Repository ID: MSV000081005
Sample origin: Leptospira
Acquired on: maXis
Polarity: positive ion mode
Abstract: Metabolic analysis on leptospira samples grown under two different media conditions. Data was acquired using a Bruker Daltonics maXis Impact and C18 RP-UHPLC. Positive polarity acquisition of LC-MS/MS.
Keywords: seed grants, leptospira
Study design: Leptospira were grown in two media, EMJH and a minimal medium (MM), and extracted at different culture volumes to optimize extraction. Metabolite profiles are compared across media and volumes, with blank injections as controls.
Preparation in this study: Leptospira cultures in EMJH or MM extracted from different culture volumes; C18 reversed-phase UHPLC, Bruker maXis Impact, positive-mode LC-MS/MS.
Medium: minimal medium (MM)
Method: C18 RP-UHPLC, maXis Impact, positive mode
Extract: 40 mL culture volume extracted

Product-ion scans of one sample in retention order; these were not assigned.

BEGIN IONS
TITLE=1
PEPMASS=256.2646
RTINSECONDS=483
256.2648 100
226.8921 11
208.8856 12
131.9756 15
117.9623 6
116.1080 4
102.0911 7
72.9383 5
END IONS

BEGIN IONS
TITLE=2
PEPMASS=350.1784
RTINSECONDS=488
328.1664 10
327.1628 100
326.1596 16
325.1479 47
323.1360 12
310.1581 12
309.1529 50
307.1360 50
305.1215 18
285.1163 8
283.0988 9
199.0291 9
199.0009 8
189.0062 16
185.0081 11
181.0511 7
174.9917 15
131.0002 8
END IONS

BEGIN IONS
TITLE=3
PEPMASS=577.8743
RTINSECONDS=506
576.3720 5
575.3616 5
349.1851 5
311.2845 8
310.2855 23
309.2818 100
283.2616 6
177.1118 6
163.1466 5
135.1167 8
133.0853 19
119.0855 5
109.0981 6
89.0603 11
END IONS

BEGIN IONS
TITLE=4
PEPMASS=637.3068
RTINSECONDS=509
637.3070 39
583.2498 4
582.2465 37
581.2432 100
527.1951 2
526.1840 10
525.1802 31
469.1259 4
394.0902 7
393.0880 31
393.0318 2
338.0316 3
337.0261 23
309.2790 3
239.0478 5
189.1645 3
147.1178 7
END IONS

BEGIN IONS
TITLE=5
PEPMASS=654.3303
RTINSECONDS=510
639.3114 6
638.3112 36
637.3057 86
583.2475 4
582.2444 50
581.2418 100
526.1812 5
525.1847 20
469.1137 4
394.0926 7
393.0876 25
337.0224 8
311.2925 6
310.2832 17
309.2813 91
184.0747 6
147.1175 4
133.0849 6
END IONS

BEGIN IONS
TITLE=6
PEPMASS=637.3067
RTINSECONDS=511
637.3077 43
635.4033 4
634.3878 6
583.2582 5
582.2518 49
581.2452 100
526.1832 16
525.1810 41
469.1159 9
394.0896 12
393.0856 46
337.0243 47
309.2821 21
295.1124 6
147.1185 7
133.0877 7
END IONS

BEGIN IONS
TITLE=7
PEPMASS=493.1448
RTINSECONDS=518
447.1123 13
443.0861 8
430.1111 7
429.1005 16
413.0946 8
412.0974 46
411.0949 100
410.0964 15
409.0945 23
393.0895 9
327.1666 12
312.9814 8
298.9340 7
288.9489 11
286.9624 9
284.2658 16
283.2656 100
231.9014 7
END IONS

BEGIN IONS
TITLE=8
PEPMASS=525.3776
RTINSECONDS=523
525.3781 100
523.6017 15
523.3628 3
522.5987 36
522.3318 1
270.3177 1
END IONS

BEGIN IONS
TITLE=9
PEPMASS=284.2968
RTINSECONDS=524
284.2965 100
238.8820 4
236.8791 13
233.9019 3
231.9025 9
226.8965 12
220.8785 3
218.8711 5
215.8878 3
213.8932 3
210.8965 5
209.8878 3
208.8842 33
200.8689 6
190.8725 12
116.9743 3
102.0926 7
88.0755 11
END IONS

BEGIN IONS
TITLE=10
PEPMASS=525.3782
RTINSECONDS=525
525.3766 100
523.6024 18
523.4566 1
523.3539 2
522.5977 40
509.3400 1
501.1181 1
355.1923 2
337.1852 1
311.2891 1
310.2867 1
309.2811 1
END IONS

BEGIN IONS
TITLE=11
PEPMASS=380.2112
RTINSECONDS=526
356.1964 18
355.1948 100
353.1791 31
337.1815 29
335.1692 46
333.1522 16
203.0198 26
199.0289 21
199.0024 15
191.0005 17
189.0071 56
187.0069 12
185.0101 26
174.9915 36
157.0160 16
153.0210 14
143.0000 14
131.0001 19
END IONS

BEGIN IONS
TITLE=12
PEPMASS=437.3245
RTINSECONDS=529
437.3239 100
255.9998 3
184.0735 6
END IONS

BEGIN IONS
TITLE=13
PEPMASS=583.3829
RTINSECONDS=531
583.3813 100
506.3606 4
309.2797 3
283.2626 9
END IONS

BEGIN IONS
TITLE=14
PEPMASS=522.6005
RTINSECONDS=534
522.5992 100
509.3612 2
481.2565 2
309.2810 6
283.2621 4
270.3152 3
END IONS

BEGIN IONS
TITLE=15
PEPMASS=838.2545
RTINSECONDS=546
836.5767 6
835.5748 9
789.5317 2
613.3406 2
569.3132 2
525.2842 2
353.3079 2
311.2897 4
310.2836 22
309.2796 100
307.2694 3
283.2644 14
265.2554 5
184.0744 19
177.1139 5
135.1158 2
133.0873 8
89.0598 4
END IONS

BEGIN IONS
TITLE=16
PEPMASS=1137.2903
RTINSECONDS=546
1137.2867 2
1135.7604 3
353.3057 2
311.2886 3
310.2831 20
309.2805 100
308.2681 2
307.2655 8
283.2656 10
265.2538 3
177.1131 4
133.0869 8
89.0596 3
END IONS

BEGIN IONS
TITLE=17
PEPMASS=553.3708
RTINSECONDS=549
553.3713 100
551.8436 2
551.6313 8
551.3800 4
550.6295 15
550.5814 2
310.2817 2
309.2749 2
225.0453 2
184.0733 2
133.0850 2
END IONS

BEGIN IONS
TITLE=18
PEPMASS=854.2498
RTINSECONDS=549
851.5306 3
789.5281 2
569.3140 2
525.2816 3
311.2896 4
310.2830 20
309.2801 100
307.2633 4
283.2646 11
265.2535 6
247.2437 2
184.0746 3
177.1135 2
135.1170 2
133.0859 10
89.0594 4
END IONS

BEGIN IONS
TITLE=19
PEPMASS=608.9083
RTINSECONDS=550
588.8916 8
588.3986 13
417.2555 8
312.3001 14
311.2948 60
310.2892 8
309.2790 34
283.2655 13
261.1748 8
233.1780 7
203.1320 15
175.1344 8
133.0864 11
117.0913 23
89.0572 7
88.0469 10
87.0441 100
59.0515 8
END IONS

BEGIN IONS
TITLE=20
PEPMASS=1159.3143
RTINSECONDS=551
1159.2993 2
1157.7833 3
1157.3208 2
353.3045 3
311.2876 3
310.2840 21
309.2804 100
307.2643 10
284.2692 2
283.2642 8
265.2559 3
177.1136 5
133.0869 9
89.0600 3
END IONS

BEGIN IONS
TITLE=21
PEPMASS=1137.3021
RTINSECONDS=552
1137.2870 3
353.3066 4
311.2909 4
310.2846 23
309.2806 100
308.2673 2
307.2649 11
284.2676 2
283.2655 8
265.2550 3
177.1140 5
133.0866 8
89.0601 3
END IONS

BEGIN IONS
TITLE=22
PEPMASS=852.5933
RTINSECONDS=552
833.5716 2
613.3430 2
569.3154 2
311.2905 3
310.2845 25
309.2810 100
307.2683 4
284.2665 2
283.2646 10
265.2571 5
247.2435 2
177.1145 4
135.1185 3
133.0865 9
109.1007 2
89.0604 5
END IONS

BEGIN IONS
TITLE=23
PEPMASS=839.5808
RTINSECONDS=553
481.2655 2
311.2927 4
310.2845 25
309.2805 100
307.2711 2
284.2704 4
283.2652 11
265.2534 7
184.0756 17
177.1138 2
135.1171 3
133.0874 7
109.1021 3
89.0597 3
END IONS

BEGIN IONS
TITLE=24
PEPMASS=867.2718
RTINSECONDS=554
569.3137 3
525.2905 2
311.2921 3
310.2833 19
309.2801 100
307.2656 4
284.2684 2
283.2643 11
265.2546 5
184.0756 2
177.1141 4
149.1336 2
135.1176 3
133.0873 8
121.1014 2
89.0605 6
END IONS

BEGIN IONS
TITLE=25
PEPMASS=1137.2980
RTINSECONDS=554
1137.2905 3
1135.7747 3
353.3065 3
311.2877 3
310.2836 20
309.2802 100
307.2651 10
283.2640 6
265.2540 4
177.1133 4
133.0868 8
89.0598 3
END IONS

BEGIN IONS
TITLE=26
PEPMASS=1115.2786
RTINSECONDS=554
1115.2688 3
1113.7493 4
1113.2496 2
353.3072 3
311.2886 3
310.2838 20
309.2802 100
308.2672 3
307.2647 13
283.2654 9
265.2548 3
177.1131 4
133.0863 8
89.0606 3
END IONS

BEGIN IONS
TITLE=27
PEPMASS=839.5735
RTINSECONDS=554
525.2927 2
311.2888 5
310.2847 22
309.2807 100
307.2628 3
284.2673 2
283.2642 13
265.2545 4
184.0749 8
177.1138 3
149.1351 2
133.0867 7
123.1183 2
109.1026 2
89.0601 3
END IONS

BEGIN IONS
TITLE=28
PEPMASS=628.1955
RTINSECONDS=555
429.0896 9
371.1021 22
359.0296 24
357.0687 21
356.0718 32
355.0711 100
300.0626 17
299.0627 57
297.0836 8
286.0120 10
285.0104 43
281.0524 9
267.0000 8
225.0447 24
224.0653 12
223.0647 53
167.0563 8
73.0471 10
END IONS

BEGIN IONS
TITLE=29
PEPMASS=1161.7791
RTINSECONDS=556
1161.7860 20
1159.8090 5
1159.3033 4
1158.7926 4
1158.2953 4
353.3072 3
311.2874 3
310.2831 25
309.2801 100
307.2656 6
284.2675 3
283.2637 9
265.2532 3
177.1133 3
133.0864 7
89.0601 3
END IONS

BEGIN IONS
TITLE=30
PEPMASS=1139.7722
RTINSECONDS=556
1139.7717 21
1137.7914 5
1137.2876 5
1136.7802 4
1136.2781 4
353.3079 3
311.2878 3
310.2829 26
309.2797 100
307.2650 7
283.2646 14
265.2532 4
177.1131 4
133.0864 8
89.0604 2
END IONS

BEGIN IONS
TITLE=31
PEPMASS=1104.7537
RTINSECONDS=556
1104.7495 26
1102.7660 5
1102.2716 5
1101.7646 4
1101.2711 3
311.2924 5
310.2840 22
309.2796 100
307.2641 7
284.2677 9
283.2648 41
281.2481 4
265.2521 3
177.1127 5
133.0868 12
89.0584 3
END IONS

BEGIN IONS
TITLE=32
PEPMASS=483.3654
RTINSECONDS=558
483.3654 100
481.3531 11
481.2621 9
480.5541 11
465.3244 4
END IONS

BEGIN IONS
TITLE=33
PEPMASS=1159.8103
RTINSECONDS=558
1159.8080 4
1158.2955 4
1157.7834 3
353.3053 3
311.2890 3
310.2836 23
309.2798 100
308.2672 2
307.2647 9
283.2639 9
265.2538 4
177.1138 4
133.0868 6
89.0599 4
END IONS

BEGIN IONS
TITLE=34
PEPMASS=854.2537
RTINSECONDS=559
613.3447 2
569.3163 2
525.2871 3
339.3252 3
311.2902 4
310.2830 23
309.2797 100
307.2640 3
284.2694 3
283.2645 13
265.2549 6
177.1138 3
133.0864 7
109.1011 2
89.0601 3
END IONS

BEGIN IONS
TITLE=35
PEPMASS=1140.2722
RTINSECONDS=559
1140.2728 19
1138.7678 11
1138.2891 3
1137.7966 5
1137.2898 5
1136.7858 4
1136.2855 3
353.3054 3
311.2895 4
310.2829 26
309.2802 100
307.2662 9
284.2678 2
283.2645 17
265.2540 3
177.1135 5
133.0867 8
89.0597 3
END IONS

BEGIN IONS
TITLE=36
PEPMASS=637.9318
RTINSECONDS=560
635.4153 5
617.4052 8
399.2403 5
341.1969 5
311.2942 8
310.2862 4
309.2798 35
261.1724 6
204.1320 4
203.1268 12
175.1334 8
175.1089 4
145.0870 6
117.0901 10
88.0476 5
87.0442 100
81.0279 4
END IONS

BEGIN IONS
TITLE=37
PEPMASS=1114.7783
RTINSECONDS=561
1114.7665 5
1112.7976 2
1112.7415 2
353.3062 3
311.2892 4
310.2842 23
309.2802 100
308.2667 3
307.2652 15
284.2692 3
283.2648 15
265.2547 4
177.1134 5
133.0865 8
89.0599 3
END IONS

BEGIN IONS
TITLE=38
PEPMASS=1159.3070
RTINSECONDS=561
1159.3102 3
1157.7909 3
1157.3311 2
353.3051 3
311.2888 3
310.2838 21
309.2803 100
308.2666 3
307.2635 8
284.2679 2
283.2653 8
265.2549 3
177.1130 4
133.0870 7
89.0604 4
END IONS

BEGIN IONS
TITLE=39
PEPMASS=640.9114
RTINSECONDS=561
640.9116 100
617.9191 6
617.4011 10
591.3740 6
475.2838 7
341.1963 6
311.2997 8
310.2806 6
309.2768 19
283.2676 8
261.1652 6
203.1299 10
184.0738 7
157.1215 7
145.0863 7
133.0871 8
87.0442 63
END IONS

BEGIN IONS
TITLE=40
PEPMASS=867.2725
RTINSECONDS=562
525.2888 2
311.2909 3
310.2842 22
309.2804 100
307.2640 5
284.2676 2
283.2639 11
265.2541 7
247.2442 3
184.0759 3
177.1132 4
175.0968 3
135.1182 2
133.0860 8
109.1010 2
95.0853 2
89.0588 3
87.0444 2
END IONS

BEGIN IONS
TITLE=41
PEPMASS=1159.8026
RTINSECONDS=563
1159.8081 4
1158.2957 4
1157.7871 2
353.3063 3
311.2890 4
310.2840 19
309.2804 100
307.2644 8
283.2654 8
265.2534 3
177.1130 4
133.0866 8
89.0597 3
END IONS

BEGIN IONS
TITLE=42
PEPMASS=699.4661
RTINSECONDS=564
699.4660 100
697.3483 3
312.2974 3
311.2936 6
310.2849 6
309.2781 13
307.2671 2
283.2634 2
184.0736 6
177.1132 2
133.0866 4
87.0429 2
END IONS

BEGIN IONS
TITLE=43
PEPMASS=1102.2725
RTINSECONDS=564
1102.2728 3
353.3036 3
311.2922 5
310.2829 23
309.2801 100
307.2658 10
284.2670 9
283.2643 47
281.2491 8
265.2542 5
177.1122 5
133.0863 12
89.0596 4
END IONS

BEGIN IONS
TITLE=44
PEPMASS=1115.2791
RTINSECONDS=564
1115.2791 3
1113.7618 4
353.3069 2
311.2906 4
310.2835 21
309.2798 100
308.2684 2
307.2641 13
284.2666 2
283.2649 14
265.2535 3
177.1140 4
133.0866 7
89.0595 4
END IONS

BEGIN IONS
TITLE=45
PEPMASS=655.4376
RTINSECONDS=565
655.4391 100
653.3521 3
653.2981 2
531.2148 2
519.2642 5
313.2986 2
311.2984 3
310.2854 4
309.2819 13
283.2625 3
133.0865 3
89.0620 3
END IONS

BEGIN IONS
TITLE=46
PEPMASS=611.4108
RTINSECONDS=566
611.4122 100
609.3130 2
327.1427 3
311.2971 2
309.2792 6
283.2654 5
177.1166 1
87.0439 1
END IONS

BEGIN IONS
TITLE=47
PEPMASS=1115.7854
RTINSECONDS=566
1115.7754 3
1114.2643 5
1113.7504 3
1113.2449 2
353.3092 2
311.2887 3
310.2835 22
309.2798 100
308.2669 3
307.2643 13
284.2684 4
283.2650 15
265.2540 3
177.1134 4
133.0867 9
89.0592 4
END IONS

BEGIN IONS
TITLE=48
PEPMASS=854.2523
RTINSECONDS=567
851.5411 2
657.4543 2
613.3386 2
311.2910 3
310.2839 20
309.2804 100
307.2657 3
284.2680 2
283.2658 11
265.2538 5
177.1139 2
133.0858 7
121.1026 2
89.0602 4
END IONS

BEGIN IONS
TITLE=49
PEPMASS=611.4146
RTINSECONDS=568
611.4120 100
609.3124 8
597.4006 3
339.3298 3
311.2948 4
309.2792 15
283.2675 8
87.0450 9
END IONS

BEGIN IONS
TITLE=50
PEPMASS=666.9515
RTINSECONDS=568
665.3768 6
646.9252 8
646.4351 8
457.2691 7
311.2894 6
309.2848 7
307.2639 6
291.2215 10
233.1747 8
203.1275 30
175.1345 7
145.0853 10
133.0860 6
117.0924 14
99.0804 8
88.0482 9
87.0447 100
END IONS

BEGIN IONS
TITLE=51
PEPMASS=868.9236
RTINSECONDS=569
865.6277 2
657.4537 2
569.3131 2
525.2910 2
311.2885 4
310.2838 21
309.2799 100
307.2649 3
284.2677 2
283.2651 12
265.2546 6
177.1127 3
133.0871 6
89.0598 4
END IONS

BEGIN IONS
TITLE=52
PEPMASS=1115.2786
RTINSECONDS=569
1115.2759 2
1113.7659 3
353.3069 3
311.2891 4
310.2837 21
309.2800 100
308.2683 3
307.2646 14
284.2686 3
283.2640 14
265.2536 3
177.1136 4
133.0869 8
89.0605 3
END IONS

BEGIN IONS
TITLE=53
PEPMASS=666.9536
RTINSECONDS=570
646.9180 4
475.2850 9
418.2502 5
417.2521 8
309.2831 7
261.1711 6
233.1770 13
203.1299 23
184.0720 4
175.1322 11
157.1222 4
145.0872 7
117.0919 16
99.0830 7
89.0588 5
88.0478 5
87.0444 100
END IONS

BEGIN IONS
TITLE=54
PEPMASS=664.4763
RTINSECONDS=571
649.4155 5
646.4196 9
475.2892 8
359.2096 8
311.2958 7
310.2926 5
309.2813 13
261.1679 8
233.1777 11
203.1280 26
184.0733 8
175.1304 7
117.0921 23
115.0761 8
88.0478 7
87.0445 100
END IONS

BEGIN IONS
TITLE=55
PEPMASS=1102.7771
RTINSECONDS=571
1102.7720 3
353.3069 2
311.2898 4
310.2829 20
309.2798 100
308.2687 2
307.2650 10
284.2682 7
283.2638 38
281.2481 6
265.2534 4
177.1128 4
133.0867 11
89.0596 4
87.0445 2
END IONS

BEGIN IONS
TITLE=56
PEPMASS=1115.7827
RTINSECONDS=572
1115.7827 3
1114.2660 5
1113.7581 3
353.3076 3
311.2906 3
310.2835 22
309.2804 100
308.2674 2
307.2639 13
284.2687 2
283.2653 13
265.2534 4
177.1142 3
133.0865 9
89.0606 4
END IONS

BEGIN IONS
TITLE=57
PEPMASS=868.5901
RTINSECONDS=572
613.3382 3
569.3145 2
525.2908 2
311.2910 4
310.2839 21
309.2804 100
307.2640 4
283.2652 11
265.2543 5
177.1142 4
133.0863 8
89.0604 3
END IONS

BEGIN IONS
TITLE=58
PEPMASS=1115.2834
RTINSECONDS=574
1115.2764 3
1113.7657 3
1113.2511 2
353.3066 3
311.2884 4
310.2841 23
309.2804 100
308.2691 3
307.2653 13
284.2678 2
283.2652 13
265.2535 3
177.1133 3
133.0864 6
89.0599 3
END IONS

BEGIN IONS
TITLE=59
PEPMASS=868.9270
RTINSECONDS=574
613.3438 3
569.3145 2
525.2906 3
481.2628 2
311.2911 4
310.2839 22
309.2808 100
307.2640 3
284.2667 2
283.2661 13
265.2544 6
177.1134 3
133.0868 7
121.1027 2
109.1009 2
95.0860 2
89.0602 4
87.0455 2
END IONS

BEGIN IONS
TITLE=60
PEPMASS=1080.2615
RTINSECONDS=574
1080.2528 2
569.3113 2
353.3059 3
311.2910 5
310.2834 18
309.2805 100
308.2697 3
307.2654 10
284.2690 9
283.2653 41
281.2490 9
265.2546 4
177.1133 6
133.0866 11
89.0604 5
END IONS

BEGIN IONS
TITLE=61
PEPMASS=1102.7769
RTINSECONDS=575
1102.7604 2
1101.2682 3
353.3066 2
311.2921 4
310.2842 19
309.2809 100
308.2674 3
307.2655 10
284.2694 8
283.2650 44
281.2486 6
265.2542 3
177.1138 5
133.0870 9
89.0606 4
END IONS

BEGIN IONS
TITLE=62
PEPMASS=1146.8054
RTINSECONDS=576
1146.8008 3
1145.3041 2
657.4518 2
353.3081 3
311.2928 4
310.2845 22
309.2809 100
307.2653 7
284.2677 7
283.2657 40
281.2501 3
265.2549 3
177.1133 4
133.0872 11
89.0597 4
END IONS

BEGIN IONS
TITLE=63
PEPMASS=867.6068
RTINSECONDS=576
789.5351 2
613.3429 3
569.3193 3
311.2898 3
310.2842 22
309.2808 100
307.2641 5
284.2698 3
283.2654 12
265.2550 5
247.2444 2
177.1128 2
135.1176 3
133.0862 9
109.1037 2
89.0605 5
END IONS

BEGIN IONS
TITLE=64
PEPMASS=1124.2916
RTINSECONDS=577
1124.2869 3
1122.3143 3
525.2920 2
353.3062 3
311.2898 4
310.2843 22
309.2805 100
307.2643 8
284.2683 8
283.2651 42
281.2496 5
265.2544 3
177.1131 5
133.0869 10
89.0599 4
END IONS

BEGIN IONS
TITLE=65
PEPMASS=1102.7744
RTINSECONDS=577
1102.7708 3
1101.2668 2
353.3076 3
311.2904 4
310.2837 22
309.2807 100
307.2652 10
284.2686 8
283.2651 41
281.2492 7
265.2546 3
177.1128 3
133.0866 10
89.0600 4
END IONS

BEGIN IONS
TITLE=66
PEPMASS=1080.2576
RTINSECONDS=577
1080.2551 3
311.2930 4
310.2838 22
309.2807 100
308.2677 3
307.2651 12
284.2687 7
283.2653 41
282.2538 3
281.2493 12
265.2549 4
177.1135 5
133.0867 10
89.0604 5
END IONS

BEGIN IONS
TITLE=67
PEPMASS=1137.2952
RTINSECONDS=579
1137.2937 3
1135.7773 2
353.3077 3
311.2888 3
310.2842 22
309.2805 100
308.2678 2
307.2651 11
283.2650 8
265.2549 4
177.1143 4
133.0866 7
89.0598 3
END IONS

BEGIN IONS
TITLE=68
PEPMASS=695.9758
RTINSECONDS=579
693.6188 11
417.2455 6
341.1941 5
311.3004 6
310.2809 12
309.2813 26
283.2658 9
261.1722 9
233.1750 10
203.1303 20
200.1227 6
184.0758 6
175.1351 11
145.0873 11
133.0859 5
117.0917 9
88.0456 6
87.0447 100
END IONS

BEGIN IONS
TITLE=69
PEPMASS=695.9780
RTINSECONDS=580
693.4704 5
675.9506 6
675.4539 8
649.4140 5
475.2934 6
417.2485 7
341.1976 6
309.2811 23
283.2634 5
261.1688 8
203.1303 22
200.1196 6
184.0735 6
175.1343 7
145.0837 5
117.0925 15
88.0471 8
87.0442 100
END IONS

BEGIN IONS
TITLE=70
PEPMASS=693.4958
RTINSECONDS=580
691.4597 19
690.4414 6
649.4080 7
549.4915 6
533.3237 6
475.2840 8
457.2815 6
417.2473 9
341.1973 9
309.2807 25
282.2765 6
261.1727 8
233.1702 7
203.1299 21
175.1370 8
117.0924 15
88.0494 5
87.0444 100
END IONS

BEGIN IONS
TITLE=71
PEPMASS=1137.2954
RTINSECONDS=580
1137.2959 4
1135.7786 2
353.3072 3
311.2882 3
310.2837 21
309.2802 100
308.2668 2
307.2652 11
283.2645 9
265.2536 3
177.1125 4
133.0868 7
89.0600 3
END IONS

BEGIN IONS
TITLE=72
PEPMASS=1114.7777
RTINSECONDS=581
1114.7673 3
353.3058 2
311.2907 4
310.2836 21
309.2806 100
308.2691 3
307.2643 13
284.2666 3
283.2645 14
265.2533 4
177.1131 3
133.0868 8
89.0601 3
END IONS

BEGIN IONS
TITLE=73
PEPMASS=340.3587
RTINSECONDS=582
340.3593 100
88.0767 11
END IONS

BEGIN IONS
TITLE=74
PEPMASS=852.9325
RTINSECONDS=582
833.5622 2
569.3178 2
525.2910 2
353.3072 2
311.2872 4
310.2847 19
309.2808 100
307.2666 3
284.2694 2
283.2646 11
265.2556 6
177.1141 2
135.1177 2
133.0871 7
109.1020 2
89.0606 3
END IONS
